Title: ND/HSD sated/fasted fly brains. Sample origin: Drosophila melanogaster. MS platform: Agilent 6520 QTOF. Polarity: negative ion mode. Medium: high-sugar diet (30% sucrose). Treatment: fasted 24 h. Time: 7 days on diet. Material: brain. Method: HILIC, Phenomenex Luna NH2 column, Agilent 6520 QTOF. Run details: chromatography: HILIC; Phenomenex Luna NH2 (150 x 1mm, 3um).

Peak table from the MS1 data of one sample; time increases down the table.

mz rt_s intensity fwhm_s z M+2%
724.482 1782 7.7e2 77 - -
132.936 1783 1.5e3 36 - -
499.842 1785 1.2e3 103 - -
193.054 1785 1.2e3 130 - -
137.937 1785 1.0e3 26 - -
150.938 1785 9.9e2 14 - -
198.954 1785 6.4e2 37 - -
253.021 1786 1.0e3 38 - -
212.913 1786 9.1e2 13 - -
150.936 1786 8.7e2 66 - -
260.921 1786 8.3e2 7 - -
595.778 1786 8.2e2 13 - -
700.799 1786 7.7e2 31 - -
630.797 1786 7.2e2 17 - -
134.973 1786 6.7e2 45 - -
247.044 1786 6.4e2 7 - -
681.788 1786 6.3e2 28 - -
257.924 1787 1.5e3 45 - -
354.858 1787 7.0e2 9 - -
339.900 1788 6.5e2 11 - -
1002.915 1789 1.7e3 11 1 -
435.083 1789 1.3e3 36 - -
442.869 1790 7.9e2 44 - -
554.814 1790 6.4e2 24 - -
520.847 1791 1.3e3 60 - -
233.045 1791 8.0e2 24 - -
364.889 1792 1.0e3 52 - -
227.200 1792 7.1e2 19 - -
129.090 1792 6.6e2 51 - -
413.873 1793 1.0e3 12 - -
358.879 1793 8.9e2 33 - -
177.042 1794 7.7e2 4 - -
374.851 1794 7.6e2 41 - -
560.809 1794 7.6e2 45 - -
193.057 1795 8.1e2 7 - -
247.047 1795 8.0e2 25 - -
810.460 1796 7.9e2 16 - -
502.835 1796 7.2e2 31 - -
209.933 1797 6.9e2 7 - -
356.994 1798 1.3e3 128 - -
235.184 1798 9.6e2 7 - -
194.938 1799 1.5e3 31 - -
150.937 1799 7.6e2 11 - -
253.021 1800 8.9e2 5 - -
209.067 1800 8.2e2 62 - -
152.930 1800 7.4e2 24 - -
313.907 1800 6.8e2 33 - -
724.491 1800 6.5e2 13 - -
195.031 1801 6.4e2 6 - -
214.913 1802 1.3e3 42 - -
255.233 1803 1.9e3 49 - -
227.202 1803 7.1e2 33 - -
174.056 1803 6.7e2 10 - -
1031.981 1803 6.4e2 32 - -
622.824 1804 7.3e2 46 - -
490.803 1804 6.6e2 15 - -
137.936 1805 7.8e2 13 - -
807.991 1806 6.8e2 59 - -
997.014 1807 1.3e3 49 - -
235.181 1807 9.8e2 42 - -
314.902 1807 9.7e2 18 - -
490.797 1807 7.0e2 17 - -
710.973 1808 9.7e2 120 - -
253.018 1808 8.4e2 11 - -
260.921 1808 7.5e2 9 - -
379.908 1808 7.3e2 42 - -
283.264 1809 1.5e3 100 1 -
174.061 1809 7.1e2 20 - -
478.838 1809 6.6e2 35 - -
655.794 1810 6.4e2 18 - -
192.904 1811 1.5e3 37 - -
294.889 1811 1.0e3 27 - -
176.927 1811 7.3e2 14 - -
958.970 1812 8.5e2 72 - -
196.904 1812 7.9e2 17 - -
442.871 1812 7.7e2 57 - -
657.791 1812 6.9e2 33 - -
413.874 1813 9.9e2 11 - -
710.473 1814 1.1e3 39 - -
682.784 1814 7.6e2 9 - -
605.998 1815 6.4e2 17 - -
293.179 1816 6.7e2 30 - -
194.937 1817 1.5e3 21 - -
194.935 1818 1.4e3 11 - -
214.916 1818 9.9e2 9 - -
247.050 1818 9.7e2 10 - -
413.862 1818 9.3e2 10 - -
502.839 1818 6.5e2 15 - -
253.019 1819 1.0e3 6 - -
199.170 1820 7.0e2 50 - -
314.903 1821 7.9e2 19 - -
94.981 1821 6.3e2 36 - -
314.898 1822 6.5e2 7 - -
272.880 1825 8.4e2 28 - -
176.927 1826 6.4e2 14 - -
257.926 1828 1.2e3 12 - -
413.825 1828 7.1e2 8 - -
199.170 1830 6.6e2 29 - -
143.108 1831 1.4e3 130 - -
227.198 1831 7.0e2 11 - -
212.912 1831 6.4e2 9 - -
490.797 1831 6.3e2 22 - -
233.046 1832 8.4e2 24 - -
115.076 1832 8.4e2 100 - -
596.816 1832 8.1e2 6 - -
257.924 1833 1.6e3 20 - -
354.856 1834 7.6e2 9 - -
501.833 1835 7.7e2 8 - -
260.920 1835 7.5e2 22 - -
287.915 1835 7.0e2 19 - -
413.874 1836 1.1e3 13 - -
311.906 1836 9.2e2 31 - -
173.077 1836 7.8e2 18 - -
287.911 1836 7.7e2 58 - -
374.854 1836 7.3e2 44 - -
168.962 1836 7.0e2 49 - -
171.138 1837 1.2e3 130 - -
1030.013 1837 1.2e3 67 - -
371.863 1837 8.0e2 8 - -
98.952 1837 7.5e2 5 - -
655.793 1837 6.8e2 21 - -
177.041 1838 1.1e3 26 - -
294.890 1838 1.1e3 79 - -
138.937 1838 8.6e2 20 - -
455.835 1839 1.1e3 72 - -
311.910 1840 8.0e2 9 - -
235.183 1841 1.1e3 9 - -
413.826 1841 8.2e2 7 - -
293.175 1841 6.4e2 17 - -
553.819 1842 6.3e2 64 - -
969.000 1843 7.7e2 81 - -
399.861 1844 6.6e2 8 - -
214.914 1846 1.0e3 29 - -
490.802 1847 6.7e2 61 - -
724.485 1847 6.6e2 42 - -
969.005 1849 7.5e2 8 - -
227.203 1849 7.4e2 15 - -
374.856 1851 6.8e2 15 - -
552.815 1852 1.2e3 25 - -
807.986 1853 7.1e2 5 - -
354.854 1853 6.6e2 23 - -
502.836 1853 6.5e2 54 - -
399.863 1854 7.6e2 22 - -
380.901 1856 1.2e3 15 - -
171.137 1856 9.2e2 10 - -
233.042 1856 6.6e2 5 - -
227.201 1858 6.5e2 46 - -
165.021 1858 6.4e2 18 - -
499.843 1859 9.9e2 20 - -
560.806 1859 6.3e2 44 - -
287.913 1860 7.2e2 15 - -
371.868 1862 6.4e2 34 - -
501.839 1865 9.0e2 71 - -
435.085 1867 1.6e3 19 1 -
214.911 1867 9.2e2 6 - -
314.902 1867 8.8e2 13 - -
416.869 1868 7.7e2 9 - -
260.918 1869 8.5e2 19 - -
374.850 1869 6.6e2 11 - -
150.936 1870 8.7e2 24 - -
435.083 1872 1.6e3 41 1 -
724.485 1875 6.6e2 37 - -
247.053 1876 7.6e2 16 - -
596.823 1876 6.6e2 10 - -
259.921 1878 1.3e3 129 - -
458.830 1878 1.2e3 102 - -
214.913 1878 1.1e3 25 - -
594.774 1878 9.1e2 82 - -
272.880 1878 6.6e2 32 - -
233.045 1879 1.6e3 24 - -
691.974 1879 1.2e3 65 - -
1016.986 1879 6.9e2 114 - -
723.986 1881 9.4e2 6 - -
176.930 1881 9.1e2 19 - -
330.915 1881 9.0e2 20 - -
356.994 1882 1.5e3 101 - -
209.066 1882 8.9e2 23 - -
442.869 1882 8.2e2 12 - -
314.900 1882 8.0e2 19 - -
706.994 1882 6.8e2 57 - -
129.091 1882 6.6e2 46 - -
605.996 1882 6.5e2 42 - -
339.898 1883 8.7e2 25 - -
195.036 1884 8.6e2 14 - -
199.170 1884 7.9e2 62 - -
417.072 1884 6.7e2 36 - -
257.925 1885 1.6e3 101 - -
177.041 1885 1.1e3 45 - -
165.020 1885 7.5e2 34 - -
710.475 1885 7.5e2 7 - -
253.020 1886 1.2e3 96 - -
552.818 1886 1.1e3 103 - -
115.077 1886 9.7e2 26 - -
415.874 1887 9.9e2 37 - -
254.906 1887 6.9e2 30 - -
533.811 1889 9.5e2 82 - -
374.855 1890 7.1e2 27 - -
311.907 1891 9.0e2 54 - -
807.993 1891 7.5e2 41 - -
288.911 1892 2.0e3 6 - -
114.926 1892 8.4e2 106 - -
354.855 1892 6.6e2 45 - -
287.913 1892 6.5e2 21 - -
234.922 1893 1.7e3 68 - -
293.891 1893 1.4e3 95 - -
150.936 1893 1.1e3 23 - -
339.896 1893 7.5e2 18 - -
353.858 1893 6.6e2 23 - -
380.904 1894 1.3e3 91 - -
364.890 1894 8.8e2 24 - -
195.033 1894 6.7e2 12 - -
194.938 1895 1.7e3 59 - -
285.047 1895 1.6e3 63 - -
137.936 1895 7.8e2 61 - -
580.816 1896 7.3e2 9 - -
235.180 1897 1.1e3 51 - -
132.936 1898 1.7e3 262 - -
330.915 1898 1.0e3 78 - -
214.912 1898 9.8e2 22 - -
314.905 1898 9.3e2 13 - -
958.973 1899 1.0e3 48 - -
710.473 1899 9.8e2 67 - -
413.824 1899 9.4e2 14 - -
249.021 1900 1.1e3 10 - -
413.874 1900 8.4e2 10 - -
415.871 1900 8.2e2 7 - -
682.789 1900 7.4e2 36 - -
196.903 1900 6.9e2 13 - -
270.879 1901 1.7e3 16 - -
724.487 1901 7.2e2 43 2 -
194.939 1902 1.6e3 7 - -
441.871 1903 8.9e2 60 - -
727.993 1904 9.0e2 61 - -
150.938 1904 8.0e2 7 - -
501.839 1905 6.4e2 22 - -
274.880 1906 1.6e3 85 - -
314.901 1906 9.0e2 9 - -
253.017 1906 7.8e2 9 - -
205.159 1906 7.2e2 72 - -
176.928 1907 8.1e2 19 - -
288.908 1908 1.7e3 62 - -
138.937 1908 7.7e2 52 - -
577.819 1909 1.3e3 66 - -
457.834 1909 1.2e3 20 - -
415.875 1909 1.0e3 37 - -
272.881 1909 6.9e2 14 - -
168.962 1910 7.2e2 47 - -
807.993 1910 7.0e2 32 - -
285.098 1912 1.8e3 99 - -
364.893 1913 6.5e2 7 - -
314.898 1914 7.7e2 5 - -
318.885 1915 1.2e3 7 - -
455.834 1915 1.1e3 98 - -
235.183 1916 8.1e2 9 - -
458.826 1917 8.8e2 9 - -
364.887 1918 6.5e2 9 - -
413.877 1921 9.6e2 8 - -
413.819 1921 6.9e2 8 - -
374.853 1922 6.7e2 37 - -
294.891 1923 9.8e2 20 - -
969.008 1923 8.0e2 7 - -
194.937 1924 1.8e3 21 - -
283.264 1924 1.8e3 274 - -
439.876 1924 1.1e3 77 - -
723.983 1924 1.0e3 18 - -
312.984 1924 6.9e2 22 - -
171.139 1925 1.5e3 78 - -
416.869 1925 9.3e2 20 - -
656.794 1925 9.0e2 55 - -
134.972 1925 7.6e2 24 - -
536.805 1926 1.3e3 39 - -
150.936 1926 1.3e3 34 - -
173.074 1926 7.0e2 14 - -
318.887 1927 1.4e3 55 - -
285.045 1927 1.3e3 8 - -
311.905 1927 8.4e2 53 - -
580.812 1927 8.1e2 40 - -
165.020 1927 7.7e2 33 - -
173.077 1927 7.5e2 114 - -
455.830 1927 7.2e2 9 - -
233.923 1928 1.7e3 16 - -
192.903 1928 1.5e3 143 - -
193.053 1928 1.4e3 90 - -
247.045 1928 1.0e3 29 - -
152.932 1928 9.2e2 17 - -
287.915 1928 6.3e2 7 - -
233.045 1929 1.0e3 17 - -
314.904 1929 1.0e3 19 - -
212.914 1929 7.5e2 69 - -
186.974 1930 1.5e3 105 - -
260.919 1930 9.5e2 53 - -
501.834 1930 8.4e2 8 - -
364.891 1930 6.8e2 13 - -
235.180 1931 1.0e3 20 - -
275.107 1931 7.8e2 16 - -
247.050 1932 1.2e3 8 - -
227.201 1932 7.5e2 87 - -
209.067 1933 1.0e3 47 - -
176.931 1933 8.9e2 19 - -
499.846 1933 7.2e2 22 - -
435.083 1935 1.2e3 22 - -
174.059 1935 7.6e2 20 - -
199.170 1936 7.5e2 16 - -
339.900 1936 7.2e2 19 - -
285.048 1937 1.4e3 42 - -
214.912 1937 1.1e3 26 - -
294.888 1937 1.0e3 66 - -
364.886 1937 6.6e2 7 - -
196.902 1938 6.3e2 8 - -
212.917 1939 6.9e2 6 - -
332.908 1939 6.7e2 8 - -
212.075 1939 6.7e2 10 - -
706.996 1940 7.5e2 35 - -
168.964 1940 6.7e2 12 - -
399.861 1942 6.5e2 19 - -
379.904 1942 6.4e2 11 - -
141.014 1942 6.4e2 33 - -
352.860 1943 1.4e3 13 - -
723.985 1943 6.4e2 23 - -
253.021 1944 9.7e2 50 - -
212.912 1944 9.1e2 4 - -
195.035 1944 8.6e2 7 - -
293.891 1945 9.9e2 36 - -
156.946 1947 1.9e3 81 - -
247.050 1947 8.6e2 8 - -
254.905 1947 6.5e2 47 - -
441.870 1947 6.3e2 26 - -
129.092 1948 7.9e2 23 - -
257.927 1949 1.1e3 13 - -
214.915 1949 8.6e2 9 - -
233.044 1950 9.3e2 34 - -
358.877 1950 6.6e2 10 - -
416.873 1950 6.3e2 36 - -
195.032 1951 6.5e2 12 - -
710.466 1953 6.5e2 11 - -
253.018 1954 9.4e2 12 - -
435.082 1955 9.1e2 20 - -
520.842 1956 7.2e2 15 - -
682.791 1957 7.7e2 23 - -
354.859 1959 6.9e2 16 - -
274.878 1961 1.0e3 11 - -
580.817 1962 6.5e2 6 - -
194.939 1963 1.8e3 9 - -
121.030 1963 1.2e3 53 - -
723.979 1963 1.0e3 22 - -
138.937 1963 7.8e2 24 - -
415.871 1964 9.6e2 30 - -
434.970 1964 8.0e2 48 - -
272.880 1964 7.1e2 18 - -
272.884 1965 6.8e2 12 - -
233.049 1966 1.0e3 14 - -
710.470 1968 7.4e2 43 - -
330.916 1972 7.2e2 11 - -
499.840 1974 7.2e2 73 - -
247.042 1974 6.4e2 11 - -
150.935 1975 9.8e2 40 - -
293.891 1976 1.1e3 54 - -
723.480 1976 9.3e2 88 - -
173.076 1976 6.8e2 15 - -
656.787 1976 6.5e2 19 - -
176.931 1976 6.5e2 30 - -
358.878 1977 9.1e2 5 - -
520.848 1977 7.8e2 37 - -
413.823 1978 6.3e2 10 - -
254.907 1981 8.4e2 11 - -
442.870 1981 6.9e2 21 - -
533.815 1982 6.6e2 5 - -
1030.012 1983 1.4e3 45 - -
1031.980 1983 1.2e3 12 - -
958.973 1983 1.1e3 59 - -
1042.041 1983 1.1e3 19 - -
580.812 1983 8.0e2 63 - -
881.023 1983 6.9e2 13 - -
253.016 1984 7.9e2 8 - -
261.057 1985 6.4e2 23 - -
997.014 1986 1.8e3 181 1 -
358.881 1986 8.9e2 19 - -
356.995 1988 1.2e3 23 - -
517.849 1988 8.2e2 8 - -
260.922 1988 7.3e2 7 - -
364.890 1988 6.8e2 59 - -
285.047 1989 1.4e3 58 - -
247.047 1989 1.3e3 32 - -
435.083 1989 1.0e3 17 - -
314.899 1989 7.2e2 14 - -
134.971 1990 6.8e2 10 - -
120.038 1991 1.0e3 54 - -
517.854 1991 9.0e2 7 - -
1034.990 1992 1.2e3 366 - -
177.042 1992 1.1e3 21 - -
235.181 1993 8.9e2 53 - -
374.853 1993 6.3e2 25 - -
356.992 1994 1.0e3 32 - -
288.909 1995 1.5e3 44 - -
370.867 1995 1.1e3 34 - -
272.881 1996 7.1e2 15 - -
656.796 1996 6.4e2 9 - -
656.790 1997 6.3e2 53 - -
214.913 1998 9.6e2 54 - -
311.907 1998 7.4e2 15 - -
